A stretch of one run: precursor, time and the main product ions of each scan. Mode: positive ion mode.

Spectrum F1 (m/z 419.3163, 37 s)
<pre>
- 85.111 <16%>
- 127.055 <60%>
- 148.981 <7%>
- 265.237 <6%>
- 275.012 <100%>
- 293.119 <49%>
- 334.882 <4%>
- 374.105 <5%>
- 375.057 <6%>
- 376.856 <6%>
- 377.908 <9%>
- 378.841 <4%>
- 401.225 <12%>
</pre>

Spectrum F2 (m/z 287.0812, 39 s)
<pre>
- 177.073 <100%>
- 205.025 <32%>
- 215.167 <3%>
- 225.015 <3%>
- 226.971 <70%>
- 242.273 <4%>
- 246.038 <7%>
- 269.285 <13%>
- 270.158 <10%>
</pre>

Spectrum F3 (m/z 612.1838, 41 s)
<pre>
- 149.045 <22%>
- 221.085 <29%>
- 222.084 <9%>
- 223.081 <13%>
- 239.094 <14%>
- 281.052 <11%>
- 283.048 <8%>
- 285.010 <26%>
- 286.009 <8%>
- 287.007 <19%>
- 299.061 <19%>
- 301.060 <15%>
- 355.070 <64%>
- 356.071 <39%>
- 357.068 <100%>
- 402.985 <13%>
- 417.035 <14%>
- 420.994 <10%>
</pre>

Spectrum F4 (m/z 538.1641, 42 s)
<pre>
- 149.045 <90%>
- 150.044 <14%>
- 151.042 <20%>
- 167.055 <22%>
- 221.085 <11%>
- 281.051 <60%>
- 282.052 <31%>
- 283.049 <80%>
- 299.062 <82%>
- 300.063 <48%>
- 301.059 <100%>
- 343.017 <11%>
- 344.976 <14%>
- 345.978 <10%>
- 346.974 <29%>
- 361.026 <21%>
- 416.038 <9%>
- 417.035 <73%>
</pre>

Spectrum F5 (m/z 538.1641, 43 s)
<pre>
- 281.111 <9%>
- 282.075 <6%>
- 282.993 <14%>
- 505.061 <36%>
- 520.500 <13%>
- 521.149 <100%>
</pre>

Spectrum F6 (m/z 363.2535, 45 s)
<pre>
- 99.042 <67%>
- 149.015 <16%>
- 205.052 <32%>
- 228.849 <3%>
- 245.787 <4%>
- 247.054 <100%>
- 247.790 <4%>
- 265.154 <30%>
- 281.011 <4%>
- 304.972 <5%>
- 321.798 <7%>
- 328.244 <5%>
- 345.205 <44%>
- 346.053 <4%>
</pre>

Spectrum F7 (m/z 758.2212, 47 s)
<pre>
- 149.045 <65%>
- 158.074 <6%>
- 167.055 <10%>
- 221.085 <45%>
- 225.042 <33%>
- 239.095 <17%>
- 281.051 <79%>
- 285.010 <13%>
- 299.062 <100%>
- 341.018 <49%>
- 344.976 <21%>
- 351.828 <6%>
- 355.069 <52%>
- 359.029 <85%>
- 415.037 <51%>
- 429.089 <13%>
- 579.850 <7%>
- 739.656 <7%>
</pre>

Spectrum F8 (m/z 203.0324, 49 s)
<pre>
- 119.996 <11%>
- 120.965 <9%>
- 133.975 <8%>
- 142.159 <86%>
- 143.163 <16%>
- 143.999 <25%>
- 157.975 <8%>
- 159.023 <58%>
- 159.043 <10%>
- 159.990 <29%>
- 161.002 <20%>
- 161.968 <70%>
- 162.006 <100%>
- 179.978 <19%>
- 180.017 <38%>
- 187.029 <7%>
- 201.017 <11%>
- 203.033 <54%>
</pre>

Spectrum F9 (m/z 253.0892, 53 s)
<pre>
- 95.078 <4%>
- 111.073 <4%>
- 125.098 <3%>
- 139.081 <3%>
- 147.050 <5%>
- 175.125 <6%>
- 176.932 <4%>
- 189.196 <3%>
- 191.003 <4%>
- 193.126 <5%>
- 195.062 <21%>
- 197.178 <17%>
- 207.212 <10%>
- 211.122 <9%>
- 217.268 <15%>
- 235.216 <100%>
- 236.053 <8%>
</pre>

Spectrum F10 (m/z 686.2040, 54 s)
<pre>
- 341.061 <14%>
- 343.143 <11%>
- 355.004 <28%>
- 356.141 <5%>
- 357.093 <12%>
- 371.066 <8%>
- 429.106 <59%>
- 430.077 <45%>
- 431.089 <100%>
- 446.097 <4%>
- 669.435 <6%>
</pre>

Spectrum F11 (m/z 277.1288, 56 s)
<pre>
- 98.975 <100%>
- 116.986 <11%>
- 149.025 <5%>
- 157.051 <4%>
- 175.020 <3%>
- 234.921 <11%>
- 235.851 <9%>
- 235.897 <4%>
- 252.929 <5%>
- 253.863 <9%>
- 277.129 <5%>
</pre>

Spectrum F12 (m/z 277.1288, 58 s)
<pre>
- 99.059 <4%>
- 181.084 <5%>
- 203.021 <100%>
- 205.975 <10%>
- 207.089 <8%>
- 214.011 <4%>
- 217.135 <10%>
- 230.151 <4%>
- 231.060 <14%>
- 231.946 <6%>
- 232.899 <13%>
- 233.984 <5%>
- 235.259 <14%>
- 235.943 <30%>
- 236.883 <4%>
- 242.039 <4%>
- 259.085 <65%>
- 260.007 <20%>
</pre>

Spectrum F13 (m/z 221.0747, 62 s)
<pre>
- 109.117 <4%>
- 120.946 <10%>
- 137.164 <13%>
- 145.029 <8%>
- 147.023 <5%>
- 160.953 <100%>
- 161.932 <28%>
- 165.042 <16%>
- 175.041 <7%>
- 176.014 <68%>
- 177.947 <5%>
- 179.035 <21%>
- 179.974 <64%>
- 180.932 <10%>
- 193.178 <31%>
- 194.234 <12%>
- 203.142 <89%>
- 204.091 <8%>
</pre>

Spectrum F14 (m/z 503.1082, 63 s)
<pre>
- 230.164 <8%>
- 251.300 <17%>
- 281.098 <100%>
- 285.239 <7%>
- 340.997 <31%>
- 361.349 <9%>
- 365.199 <7%>
- 409.338 <9%>
- 415.071 <13%>
- 421.175 <18%>
- 436.999 <8%>
- 440.483 <17%>
- 458.072 <29%>
- 461.823 <21%>
- 467.342 <32%>
- 475.684 <7%>
- 485.289 <13%>
- 494.480 <7%>
</pre>

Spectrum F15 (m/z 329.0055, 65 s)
<pre>
- 174.910 <6%>
- 176.969 <6%>
- 250.950 <39%>
- 252.954 <100%>
- 268.933 <4%>
- 283.296 <8%>
- 287.863 <4%>
- 311.194 <12%>
</pre>

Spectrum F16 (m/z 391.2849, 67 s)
<pre>
- 71.074 <12%>
- 113.071 <40%>
- 148.915 <95%>
- 166.934 <19%>
- 260.911 <26%>
- 279.117 <100%>
</pre>

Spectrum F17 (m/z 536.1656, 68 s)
<pre>
- 147.066 <4%>
- 149.045 <58%>
- 167.056 <13%>
- 221.084 <11%>
- 223.064 <11%>
- 225.043 <4%>
- 239.095 <6%>
- 281.051 <79%>
- 299.062 <100%>
- 326.966 <6%>
- 341.019 <8%>
- 344.976 <25%>
- 359.029 <16%>
- 415.037 <44%>
</pre>

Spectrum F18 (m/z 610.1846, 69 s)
<pre>
- 149.045 <16%>
- 167.056 <3%>
- 221.084 <27%>
- 239.095 <15%>
- 266.999 <3%>
- 281.051 <14%>
- 285.010 <27%>
- 299.062 <20%>
- 344.976 <4%>
- 355.070 <100%>
- 400.985 <10%>
- 415.037 <9%>
- 418.995 <8%>
</pre>

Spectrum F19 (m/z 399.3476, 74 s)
<pre>
- 129.005 <19%>
- 199.084 <4%>
- 255.122 <100%>
- 273.147 <20%>
- 299.213 <20%>
- 357.939 <6%>
- 381.149 <9%>
</pre>

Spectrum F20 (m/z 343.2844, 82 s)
<pre>
- 119.027 <47%>
- 127.045 <13%>
- 225.154 <20%>
- 231.224 <100%>
- 240.214 <47%>
- 243.159 <64%>
- 255.035 <34%>
- 263.902 <15%>
- 269.273 <20%>
- 280.134 <14%>
- 283.013 <15%>
- 298.047 <51%>
- 299.092 <28%>
- 301.971 <34%>
- 311.359 <22%>
- 315.297 <19%>
- 326.945 <14%>
- 327.852 <15%>
</pre>

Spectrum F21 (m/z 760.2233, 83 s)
<pre>
- 265.094 <6%>
- 281.199 <50%>
- 282.054 <30%>
- 283.161 <27%>
- 341.099 <12%>
- 342.046 <11%>
- 343.095 <6%>
- 355.117 <23%>
- 371.119 <5%>
- 415.184 <6%>
- 429.183 <20%>
- 430.174 <16%>
- 431.151 <28%>
- 503.248 <37%>
- 504.199 <30%>
- 505.266 <100%>
- 575.512 <6%>
- 743.389 <7%>
</pre>

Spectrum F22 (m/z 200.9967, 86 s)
<pre>
- 100.957 <9%>
- 115.981 <7%>
- 118.967 <17%>
- 133.991 <8%>
- 136.954 <6%>
- 142.004 <12%>
- 157.027 <19%>
- 159.007 <9%>
- 159.970 <100%>
- 160.013 <7%>
- 173.994 <3%>
- 177.981 <31%>
</pre>

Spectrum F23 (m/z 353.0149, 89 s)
<pre>
- 123.048 <15%>
- 165.045 <8%>
- 193.231 <12%>
- 203.237 <8%>
- 209.246 <7%>
- 280.226 <9%>
- 290.043 <8%>
- 293.083 <13%>
- 295.148 <11%>
- 297.108 <8%>
- 308.145 <7%>
- 311.272 <10%>
- 312.868 <8%>
- 316.680 <6%>
- 317.324 <14%>
- 334.321 <18%>
- 335.244 <100%>
- 336.265 <9%>
</pre>

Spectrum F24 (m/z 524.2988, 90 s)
<pre>
- 282.106 <3%>
- 339.297 <58%>
- 419.309 <9%>
- 443.119 <4%>
- 461.257 <5%>
- 479.336 <11%>
- 483.726 <3%>
- 506.251 <100%>
- 507.177 <10%>
</pre>

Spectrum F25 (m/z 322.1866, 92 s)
<pre>
- 203.228 <3%>
- 241.130 <4%>
- 246.248 <6%>
- 259.161 <7%>
- 276.068 <7%>
- 277.160 <100%>
- 277.982 <15%>
- 304.152 <8%>
- 305.237 <10%>
</pre>

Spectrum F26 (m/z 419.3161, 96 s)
<pre>
- 71.105 <6%>
- 85.074 <18%>
- 127.069 <65%>
- 148.923 <10%>
- 166.971 <6%>
- 274.103 <5%>
- 275.084 <100%>
- 275.823 <3%>
- 293.118 <44%>
- 356.221 <5%>
- 373.223 <4%>
- 374.246 <8%>
- 376.976 <4%>
- 377.813 <8%>
- 378.745 <8%>
- 400.909 <7%>
- 401.695 <6%>
- 402.496 <4%>
</pre>

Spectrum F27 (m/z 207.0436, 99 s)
<pre>
- 111.097 <7%>
- 119.119 <6%>
- 121.133 <7%>
- 123.099 <18%>
- 137.080 <5%>
- 147.146 <22%>
- 147.854 <10%>
- 151.014 <7%>
- 161.103 <6%>
- 166.193 <63%>
- 166.986 <12%>
- 179.124 <7%>
- 189.122 <100%>
- 189.889 <11%>
</pre>

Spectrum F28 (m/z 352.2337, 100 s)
<pre>
- 83.093 <7%>
- 97.104 <20%>
- 99.052 <11%>
- 113.087 <28%>
- 121.005 <8%>
- 131.094 <13%>
- 137.052 <9%>
- 203.124 <7%>
- 231.116 <21%>
- 255.205 <12%>
- 278.221 <27%>
- 289.111 <70%>
- 292.064 <14%>
- 307.267 <34%>
- 310.806 <7%>
- 311.814 <10%>
- 334.196 <100%>
- 335.184 <41%>
</pre>

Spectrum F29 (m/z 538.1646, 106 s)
<pre>
- 149.045 <99%>
- 151.041 <24%>
- 167.055 <24%>
- 221.084 <12%>
- 223.065 <14%>
- 281.051 <66%>
- 282.052 <28%>
- 283.048 <78%>
- 299.062 <96%>
- 300.062 <39%>
- 301.059 <100%>
- 343.015 <17%>
- 344.975 <15%>
- 346.974 <34%>
- 361.026 <26%>
- 415.036 <12%>
- 416.036 <15%>
- 417.035 <88%>
</pre>

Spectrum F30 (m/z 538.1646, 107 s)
<pre>
- 280.988 <11%>
- 281.948 <6%>
- 282.983 <9%>
- 505.089 <40%>
- 520.070 <4%>
- 521.148 <100%>
</pre>

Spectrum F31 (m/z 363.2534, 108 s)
<pre>
- 99.047 <39%>
- 148.997 <13%>
- 247.065 <100%>
- 265.116 <17%>
- 303.092 <3%>
- 318.244 <4%>
- 321.927 <8%>
- 345.227 <24%>
</pre>

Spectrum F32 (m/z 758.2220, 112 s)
<pre>
- 147.181 <5%>
- 149.045 <67%>
- 167.056 <12%>
- 205.772 <6%>
- 221.084 <35%>
- 225.043 <25%>
- 239.095 <20%>
- 281.051 <72%>
- 285.010 <19%>
- 299.062 <100%>
- 341.018 <36%>
- 344.976 <19%>
- 355.071 <40%>
- 359.029 <69%>
- 384.356 <7%>
- 415.037 <50%>
- 429.089 <16%>
- 475.013 <7%>
</pre>

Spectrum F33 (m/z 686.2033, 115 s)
<pre>
- 266.953 <3%>
- 281.111 <4%>
- 341.026 <11%>
- 342.026 <9%>
- 343.053 <15%>
- 355.077 <26%>
- 356.101 <7%>
- 357.004 <19%>
- 371.160 <14%>
- 429.104 <57%>
- 430.091 <31%>
- 431.076 <100%>
- 445.272 <6%>
- 605.374 <4%>
- 622.995 <3%>
- 653.236 <5%>
- 668.468 <3%>
- 669.174 <5%>
</pre>

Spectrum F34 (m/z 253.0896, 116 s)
<pre>
- 109.092 <3%>
- 111.121 <4%>
- 117.089 <3%>
- 121.066 <5%>
- 141.079 <3%>
- 147.125 <4%>
- 151.124 <6%>
- 157.176 <3%>
- 175.173 <4%>
- 193.104 <11%>
- 195.137 <12%>
- 197.179 <8%>
- 207.176 <9%>
- 209.066 <4%>
- 211.082 <11%>
- 217.229 <34%>
- 225.261 <7%>
- 235.189 <100%>
</pre>

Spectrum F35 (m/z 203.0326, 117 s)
<pre>
- 119.996 <12%>
- 120.965 <4%>
- 133.975 <12%>
- 142.159 <100%>
- 143.162 <21%>
- 143.999 <6%>
- 146.154 <3%>
- 157.975 <6%>
- 159.023 <16%>
- 159.990 <26%>
- 161.002 <4%>
- 161.968 <35%>
- 162.006 <99%>
- 178.000 <4%>
- 179.978 <11%>
- 180.017 <39%>
- 184.206 <6%>
- 203.033 <15%>
</pre>

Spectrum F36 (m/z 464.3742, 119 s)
<pre>
- 123.008 <4%>
- 125.078 <3%>
- 271.099 <5%>
- 359.409 <3%>
- 376.216 <5%>
- 383.338 <16%>
- 401.246 <23%>
- 419.308 <83%>
- 446.404 <34%>
- 447.247 <100%>
- 448.265 <3%>
</pre>

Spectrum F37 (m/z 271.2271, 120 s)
<pre>
- 97.048 <7%>
- 128.093 <3%>
- 167.058 <5%>
- 169.196 <5%>
- 173.107 <7%>
- 187.077 <7%>
- 195.062 <9%>
- 197.233 <11%>
- 199.194 <11%>
- 206.136 <5%>
- 212.179 <4%>
- 225.203 <4%>
- 229.184 <12%>
- 235.191 <29%>
- 253.156 <100%>
- 254.292 <19%>
</pre>

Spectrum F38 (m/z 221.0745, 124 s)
<pre>
- 119.030 <6%>
- 121.047 <5%>
- 132.120 <5%>
- 133.014 <14%>
- 155.162 <6%>
- 161.089 <81%>
- 161.971 <24%>
- 163.143 <26%>
- 164.094 <4%>
- 165.103 <27%>
- 175.179 <22%>
- 176.016 <100%>
- 178.221 <16%>
- 179.106 <19%>
- 179.990 <43%>
- 185.089 <5%>
- 203.152 <85%>
- 204.010 <23%>
</pre>

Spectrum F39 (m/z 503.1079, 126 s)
<pre>
- 189.154 <4%>
- 195.182 <6%>
- 219.277 <4%>
- 281.070 <100%>
- 285.213 <20%>
- 311.318 <7%>
- 374.142 <4%>
- 415.020 <21%>
- 425.125 <5%>
- 430.339 <4%>
- 433.213 <6%>
- 440.483 <24%>
- 458.183 <28%>
- 461.905 <8%>
- 468.200 <5%>
- 484.412 <8%>
- 485.773 <10%>
- 486.464 <9%>
</pre>

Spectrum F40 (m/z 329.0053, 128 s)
<pre>
- 174.891 <11%>
- 176.934 <10%>
- 250.911 <51%>
- 252.885 <100%>
- 283.272 <8%>
- 284.196 <4%>
- 310.096 <4%>
- 311.154 <10%>
</pre>

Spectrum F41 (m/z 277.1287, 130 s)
<pre>
- 116.974 <7%>
- 161.078 <3%>
- 167.069 <5%>
- 171.178 <5%>
- 203.066 <100%>
- 205.124 <6%>
- 219.187 <3%>
- 231.071 <15%>
- 231.985 <11%>
- 232.952 <8%>
- 235.220 <6%>
- 235.904 <8%>
- 241.125 <7%>
- 249.199 <11%>
- 259.182 <25%>
- 260.116 <13%>
</pre>

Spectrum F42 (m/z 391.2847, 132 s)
<pre>
- 113.053 <31%>
- 148.963 <100%>
- 166.935 <19%>
- 261.028 <28%>
- 278.221 <3%>
- 279.122 <99%>
- 373.360 <3%>
</pre>

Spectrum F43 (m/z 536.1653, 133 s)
<pre>
- 147.065 <4%>
- 149.045 <55%>
- 167.055 <12%>
- 221.085 <12%>
- 223.063 <10%>
- 225.043 <4%>
- 239.095 <5%>
- 281.051 <73%>
- 299.062 <100%>
- 326.965 <6%>
- 341.018 <10%>
- 344.977 <22%>
- 355.069 <3%>
- 359.029 <14%>
- 415.037 <46%>
</pre>

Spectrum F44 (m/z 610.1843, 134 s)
<pre>
- 149.045 <15%>
- 221.084 <25%>
- 239.095 <12%>
- 281.051 <14%>
- 285.010 <30%>
- 299.062 <20%>
- 344.977 <4%>
- 355.070 <100%>
- 400.985 <10%>
- 415.036 <8%>
- 418.996 <7%>
</pre>

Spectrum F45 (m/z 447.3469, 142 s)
<pre>
- 141.117 <68%>
- 149.053 <10%>
- 167.060 <3%>
- 289.099 <100%>
- 307.285 <30%>
- 342.997 <3%>
- 384.363 <4%>
- 401.162 <4%>
- 402.252 <8%>
- 429.270 <6%>
- 431.104 <69%>
</pre>

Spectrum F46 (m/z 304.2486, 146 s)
<pre>
- 103.069 <7%>
- 113.120 <8%>
- 151.142 <15%>
- 180.161 <5%>
- 184.011 <5%>
- 195.159 <6%>
- 233.081 <10%>
- 240.990 <31%>
- 244.087 <7%>
- 258.988 <49%>
- 259.930 <21%>
- 262.829 <13%>
- 263.791 <5%>
- 267.987 <13%>
- 269.074 <20%>
- 275.838 <7%>
- 286.222 <51%>
- 287.152 <100%>
</pre>

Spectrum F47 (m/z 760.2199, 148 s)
<pre>
- 281.083 <90%>
- 282.017 <33%>
- 283.012 <59%>
- 295.058 <8%>
- 341.103 <22%>
- 355.148 <16%>
- 357.123 <19%>
- 371.207 <8%>
- 416.178 <13%>
- 417.371 <9%>
- 429.154 <46%>
- 430.207 <32%>
- 431.100 <37%>
- 503.310 <39%>
- 504.393 <33%>
- 505.135 <100%>
- 715.511 <15%>
- 743.440 <15%>
</pre>

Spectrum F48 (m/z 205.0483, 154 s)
<pre>
- 113.076 <4%>
- 163.127 <13%>
- 163.927 <100%>
- 187.132 <11%>
</pre>

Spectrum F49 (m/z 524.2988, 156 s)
<pre>
- 339.316 <30%>
- 419.363 <10%>
- 443.135 <3%>
- 461.283 <4%>
- 479.296 <6%>
- 505.055 <4%>
- 506.391 <100%>
- 507.294 <7%>
</pre>

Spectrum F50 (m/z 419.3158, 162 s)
<pre>
- 71.088 <12%>
- 127.109 <75%>
- 149.011 <18%>
- 261.172 <5%>
- 265.311 <9%>
- 275.094 <100%>
- 293.252 <49%>
- 320.949 <17%>
- 338.275 <7%>
- 356.214 <21%>
- 359.269 <4%>
- 361.192 <5%>
- 362.927 <10%>
- 374.147 <29%>
- 375.174 <16%>
- 377.151 <4%>
- 387.204 <4%>
- 401.337 <24%>
</pre>

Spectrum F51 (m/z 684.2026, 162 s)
<pre>
- 147.065 <3%>
- 149.045 <28%>
- 167.055 <9%>
- 221.084 <35%>
- 223.063 <5%>
- 225.043 <25%>
- 239.095 <17%>
- 281.051 <14%>
- 285.010 <18%>
- 299.061 <16%>
- 341.018 <65%>
- 355.070 <63%>
- 359.029 <100%>
- 400.984 <11%>
- 418.996 <8%>
- 429.089 <30%>
- 475.001 <5%>
</pre>

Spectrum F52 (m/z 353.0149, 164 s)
<pre>
- 181.157 <4%>
- 207.134 <6%>
- 299.265 <5%>
- 308.031 <14%>
- 317.201 <79%>
- 335.244 <100%>
</pre>

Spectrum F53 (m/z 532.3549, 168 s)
<pre>
- 319.110 <4%>
- 375.173 <100%>
- 431.236 <78%>
- 487.298 <28%>
- 532.356 <5%>
</pre>

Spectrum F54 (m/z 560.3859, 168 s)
<pre>
- 271.286 <22%>
- 311.289 <19%>
- 388.365 <21%>
- 403.243 <55%>
- 407.397 <22%>
- 452.963 <16%>
- 469.968 <25%>
- 471.143 <17%>
- 476.383 <19%>
- 486.481 <36%>
- 487.327 <47%>
- 497.422 <100%>
- 498.349 <17%>
- 504.421 <26%>
- 515.191 <69%>
- 528.315 <28%>
- 542.393 <53%>
- 543.475 <17%>
</pre>

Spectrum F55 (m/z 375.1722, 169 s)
<pre>
- 263.047 <51%>
- 319.110 <100%>
- 375.173 <52%>
</pre>

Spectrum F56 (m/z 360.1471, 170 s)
<pre>
- 203.051 <100%>
- 230.096 <4%>
- 255.228 <5%>
- 279.298 <5%>
- 285.220 <4%>
- 297.193 <47%>
- 304.146 <4%>
- 314.253 <11%>
- 315.154 <70%>
- 316.206 <6%>
- 318.329 <9%>
- 324.313 <6%>
- 325.207 <13%>
- 328.135 <4%>
- 342.088 <32%>
- 343.164 <27%>
</pre>

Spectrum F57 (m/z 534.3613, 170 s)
<pre>
- 375.172 <12%>
- 376.176 <47%>
- 377.179 <67%>
- 431.238 <3%>
- 432.238 <52%>
- 433.241 <100%>
- 488.302 <9%>
- 489.304 <75%>
- 534.362 <30%>
</pre>

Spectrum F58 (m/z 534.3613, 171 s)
<pre>
- 431.311 <3%>
- 432.278 <13%>
- 433.296 <18%>
- 487.450 <4%>
- 488.391 <51%>
- 489.325 <100%>
- 490.073 <6%>
</pre>

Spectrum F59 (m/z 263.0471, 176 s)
<pre>
- 116.071 <6%>
- 145.142 <5%>
- 149.032 <4%>
- 175.173 <4%>
- 177.151 <7%>
- 179.206 <5%>
- 193.180 <5%>
- 195.134 <4%>
- 203.214 <6%>
- 207.098 <9%>
- 215.196 <4%>
- 217.174 <6%>
- 220.230 <5%>
- 222.020 <4%>
- 227.271 <4%>
- 244.216 <13%>
- 245.202 <100%>
- 246.135 <20%>
</pre>

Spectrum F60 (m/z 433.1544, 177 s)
<pre>
- 215.076 <9%>
- 223.011 <8%>
- 244.955 <12%>
- 271.193 <3%>
- 279.085 <30%>
- 320.996 <34%>
- 322.892 <4%>
- 335.155 <16%>
- 376.261 <8%>
- 377.099 <100%>
- 415.274 <10%>
- 416.325 <4%>
- 424.881 <3%>
</pre>

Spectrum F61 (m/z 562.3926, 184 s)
<pre>
- 123.093 <13%>
- 155.030 <11%>
- 409.306 <12%>
- 432.451 <15%>
- 437.432 <57%>
- 465.305 <13%>
- 481.258 <20%>
- 487.393 <36%>
- 488.373 <10%>
- 489.295 <16%>
- 499.255 <38%>
- 504.355 <11%>
- 517.207 <96%>
- 518.371 <15%>
- 527.417 <13%>
- 531.274 <12%>
- 544.339 <100%>
- 545.379 <76%>
</pre>

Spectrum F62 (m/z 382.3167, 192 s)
<pre>
- 103.040 <100%>
- 175.085 <52%>
- 319.354 <3%>
- 337.246 <16%>
- 338.290 <3%>
- 347.337 <3%>
- 364.262 <18%>
- 365.236 <9%>
</pre>

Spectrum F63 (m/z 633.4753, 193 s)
<pre>
- 136.954 <11%>
- 184.109 <8%>
- 265.328 <8%>
- 299.142 <8%>
- 441.308 <8%>
- 570.306 <20%>
- 573.220 <9%>
- 587.703 <10%>
- 588.403 <29%>
- 589.462 <7%>
- 590.650 <9%>
- 597.504 <19%>
- 598.346 <13%>
- 604.193 <18%>
- 614.668 <25%>
- 615.546 <100%>
- 616.372 <30%>
- 617.230 <15%>
</pre>

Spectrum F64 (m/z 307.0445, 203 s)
<pre>
- 144.928 <8%>
- 160.902 <8%>
- 174.039 <7%>
- 175.002 <100%>
- 307.044 <71%>
</pre>

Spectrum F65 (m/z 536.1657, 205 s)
<pre>
- 147.066 <4%>
- 149.045 <55%>
- 167.056 <12%>
- 221.085 <13%>
- 223.064 <10%>
- 225.043 <4%>
- 239.095 <6%>
- 281.052 <74%>
- 299.062 <100%>
- 326.966 <6%>
- 341.018 <10%>
- 344.977 <23%>
- 359.029 <15%>
- 415.037 <46%>
</pre>

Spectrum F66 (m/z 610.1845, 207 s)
<pre>
- 149.045 <45%>
- 167.055 <11%>
- 221.084 <52%>
- 225.043 <5%>
- 239.095 <28%>
- 266.999 <12%>
- 268.980 <3%>
- 281.051 <34%>
- 285.010 <100%>
- 299.062 <44%>
- 326.966 <4%>
- 344.976 <15%>
- 355.070 <97%>
- 359.029 <3%>
- 400.985 <28%>
- 415.038 <6%>
- 418.996 <16%>
</pre>

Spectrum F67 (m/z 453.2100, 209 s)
<pre>
- 98.975 <7%>
- 104.134 <3%>
- 274.938 <22%>
- 276.932 <8%>
- 292.950 <11%>
- 294.942 <8%>
- 299.120 <4%>
- 332.923 <3%>
- 341.199 <3%>
- 363.692 <4%>
- 391.154 <4%>
- 393.087 <3%>
- 401.098 <4%>
- 453.210 <100%>
</pre>

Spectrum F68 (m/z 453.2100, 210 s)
<pre>
- 274.869 <60%>
- 276.010 <20%>
- 276.926 <89%>
- 294.989 <9%>
- 312.869 <8%>
- 355.707 <14%>
- 379.322 <8%>
- 392.998 <100%>
- 393.657 <13%>
- 405.932 <11%>
- 408.925 <31%>
- 411.125 <18%>
- 412.865 <37%>
- 420.052 <18%>
- 420.944 <56%>
- 422.996 <14%>
- 435.105 <34%>
- 436.028 <28%>
</pre>

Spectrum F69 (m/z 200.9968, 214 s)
<pre>
- 100.957 <9%>
- 115.981 <8%>
- 118.968 <19%>
- 133.991 <9%>
- 136.954 <5%>
- 142.004 <8%>
- 157.027 <14%>
- 159.007 <6%>
- 159.970 <100%>
- 160.013 <4%>
- 177.981 <33%>
</pre>

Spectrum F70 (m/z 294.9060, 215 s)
<pre>
- 210.884 <4%>
- 228.895 <3%>
- 234.884 <7%>
- 235.892 <98%>
- 236.894 <4%>
- 252.895 <48%>
- 253.903 <23%>
- 270.906 <67%>
- 271.906 <5%>
- 288.917 <8%>
- 294.906 <100%>
</pre>

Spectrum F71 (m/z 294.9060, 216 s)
<pre>
- 163.115 <3%>
- 181.159 <3%>
- 207.085 <13%>
- 224.978 <3%>
- 235.072 <4%>
- 237.205 <4%>
- 245.170 <4%>
- 249.191 <9%>
- 250.181 <7%>
- 251.031 <12%>
- 252.084 <3%>
- 252.972 <8%>
- 253.941 <4%>
- 259.238 <7%>
- 263.272 <7%>
- 276.213 <8%>
- 277.199 <100%>
- 278.030 <16%>
</pre>

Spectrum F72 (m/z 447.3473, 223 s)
<pre>
- 99.071 <13%>
- 141.032 <44%>
- 149.031 <7%>
- 289.096 <81%>
- 307.187 <28%>
- 402.267 <4%>
- 429.169 <3%>
- 430.204 <20%>
- 431.126 <100%>
- 432.072 <4%>
</pre>

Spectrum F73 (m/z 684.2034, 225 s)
<pre>
- 149.045 <26%>
- 167.056 <6%>
- 221.084 <28%>
- 223.062 <4%>
- 225.043 <25%>
- 239.095 <16%>
- 281.051 <13%>
- 285.010 <22%>
- 299.062 <14%>
- 341.018 <57%>
- 355.070 <50%>
- 359.029 <100%>
- 400.983 <11%>
- 418.995 <6%>
- 429.089 <30%>
- 475.005 <4%>
</pre>

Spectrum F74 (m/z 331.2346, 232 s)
<pre>
- 185.119 <100%>
- 187.088 <9%>
- 199.095 <19%>
- 252.968 <5%>
- 255.031 <4%>
- 256.256 <12%>
- 274.269 <5%>
</pre>

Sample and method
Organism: Mus musculus
MS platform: LTQ Orbitrap Velos Pro
Study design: Lipidomics of mouse lung after infection with wild-type or mutant H7N9 influenza virus, compared with mock inoculation. Lungs were collected at 1, 2, 4 and 7 days after infection with about 5 biological replicates per group.
This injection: method: lipidomics LC-MS/MS positive mode, LTQ Orbitrap Velos Pro; treatment: mock inoculation (PBS); time: 7 days; material: lung
Data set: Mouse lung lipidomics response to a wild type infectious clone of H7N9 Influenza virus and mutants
